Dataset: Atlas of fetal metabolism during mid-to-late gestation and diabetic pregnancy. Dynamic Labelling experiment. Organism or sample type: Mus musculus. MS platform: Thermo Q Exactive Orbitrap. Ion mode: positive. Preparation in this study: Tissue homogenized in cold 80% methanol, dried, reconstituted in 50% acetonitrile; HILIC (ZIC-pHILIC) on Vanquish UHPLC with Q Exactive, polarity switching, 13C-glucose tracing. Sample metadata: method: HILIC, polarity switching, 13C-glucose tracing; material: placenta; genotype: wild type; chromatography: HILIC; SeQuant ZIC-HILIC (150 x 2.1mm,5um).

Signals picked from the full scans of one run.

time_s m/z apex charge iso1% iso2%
717 212.0623 9.1e3 - - -
717 502.9965 8.7e3 - - -
717 369.0552 8.6e3 - - -
717 481.0152 8.6e3 - - -
717 469.0141 8.4e3 - - -
717 173.1091 8.4e3 - - -
717 196.0803 8.0e3 - - -
717 85.0652 5.4e3 - - -
717 389.0118 5.1e3 - - -
717 171.1016 5.1e3 - - -
717 171.1091 5.0e3 - - -
720 231.0687 4.3e4 - - -
720 147.1175 3.0e4 - - -
720 130.0902 2.0e4 - - -
720 621.4424 1.2e4 - - -
720 714.5573 1.1e4 3 75 -
720 297.0405 9.3e3 - - -
720 156.1099 6.5e3 - - -
720 209.0597 4.9e3 - - -
720 158.0961 4.2e3 - - -
724 212.1055 6.7e4 - - -
724 113.1093 9.3e3 - - -
727 737.3160 1.8e4 - - -
727 112.1083 1.3e4 - - -
727 714.6411 8.2e3 - - -
730 72.0814 4.2e4 - - -
730 103.9558 5.7e3 - - -
733 122.0601 7.0e3 - - -
733 182.0845 5.1e3 - - -
733 140.1068 5.0e3 - - -
733 324.8981 4.3e3 - - -
736 130.0973 1.1e5 - - -
736 175.1335 9.3e3 - - -
736 300.9278 6.9e3 - - -
736 263.0820 6.2e3 - - -
736 155.1178 5.6e3 - - -
736 243.9360 5.2e3 - - -
736 74.0235 5.0e3 - - -
736 98.9845 4.6e3 - - -
736 256.9331 4.3e3 - - -
